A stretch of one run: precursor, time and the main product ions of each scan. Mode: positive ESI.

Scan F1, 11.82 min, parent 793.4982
DOMINANT: 726.5166,725.5128
INTERMEDIATE: 793.4894,727.5131,726.5966,469.1985,423.2562,302.7029,270.9923,130.1587

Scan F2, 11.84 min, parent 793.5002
DOMINANT: 726.5185,725.5132
INTERMEDIATE: 748.4934,728.5363,727.5209,631.5389,538.3117,469.2733,209.1001,165.1012

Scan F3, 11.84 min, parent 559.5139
DOMINANT: 559.5141
INTERMEDIATE: 515.3170,472.3950,464.5598,268.8141,226.9520,158.9626,135.0032,125.0236,107.0534

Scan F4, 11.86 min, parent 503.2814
DOMINANT: 503.2782
INTERMEDIATE: 501.1782,457.2716,403.2068,360.2587,217.2005,215.1399,186.1034,184.8851,139.0348

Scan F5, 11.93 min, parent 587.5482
DOMINANT: 587.5486,474.3151
INTERMEDIATE: 530.3855,475.3148,420.2621,418.2488,362.1755,355.1166,250.0550,242.2857

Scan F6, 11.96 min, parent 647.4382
DOMINANT: 647.4325,608.4210
INTERMEDIATE: 645.4989,609.4288,591.4064,535.3401,505.4576,303.2310,108.0850,91.0911

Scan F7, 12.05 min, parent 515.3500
DOMINANT: 515.3535,283.2582
INTERMEDIATE: 513.4141,283.0116,274.2713,256.2547,228.2290,201.0862,184.8846,135.0066

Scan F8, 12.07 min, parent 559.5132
DOMINANT: 559.5115
INTERMEDIATE: 557.4376,515.3150,503.1592,375.0580,352.9487,285.0016,282.2797,245.1518,162.0479

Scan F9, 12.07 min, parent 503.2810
DOMINANT: 503.2785,457.2763
INTERMEDIATE: 501.3682,467.2669,373.7386,368.9807,256.9246,176.0633,175.0327,162.0476

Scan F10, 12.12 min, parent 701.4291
DOMINANT: 701.4268
INTERMEDIATE: 698.9619,698.4515,386.3109,325.3409,294.0438,226.9487,176.0609,127.0750,90.9788

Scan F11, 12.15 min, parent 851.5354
DOMINANT: 851.5347
INTERMEDIATE: 579.4488,534.9489,469.2664,392.0973,354.2298,265.1519,243.9598,175.7834,87.0463

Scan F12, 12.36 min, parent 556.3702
DOMINANT: 554.3690,553.3347,352.7970,287.9637,226.9523,216.9209,184.9880,132.9821,90.9751,87.0428

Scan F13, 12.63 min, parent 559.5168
DOMINANT: 559.5186
INTERMEDIATE: 521.3632,515.3264,469.2680,296.9009,226.9585,176.0641,162.0814,158.9671,135.0050

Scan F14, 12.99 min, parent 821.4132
DOMINANT: 686.4407,685.4393
INTERMEDIATE: 690.0979,687.4451,686.5444,258.1581,206.1369,161.0912,161.0206,156.1349

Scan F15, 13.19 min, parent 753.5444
DOMINANT: 753.5417,497.3125
INTERMEDIATE: 686.4340,685.4399,525.3309,469.2768,336.9234,226.9442,222.0082,94.0687

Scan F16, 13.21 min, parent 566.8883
DOMINANT: 226.9498,158.9639
INTERMEDIATE: 365.0559,360.9276,312.3361,226.0135,159.9713,158.8479,95.0839,90.9748

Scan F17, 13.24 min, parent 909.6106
DOMINANT: 247.1649,124.0861
INTERMEDIATE: 352.8902,248.1707,247.2175,242.2881,226.9533,216.9693,216.9161,90.9789

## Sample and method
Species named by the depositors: Homo sapiens
Mass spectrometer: maXis
Preparation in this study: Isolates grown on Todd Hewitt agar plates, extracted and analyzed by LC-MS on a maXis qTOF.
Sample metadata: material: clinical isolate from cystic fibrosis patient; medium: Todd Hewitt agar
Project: CF Strains Todd Hewitt Agar
Accession: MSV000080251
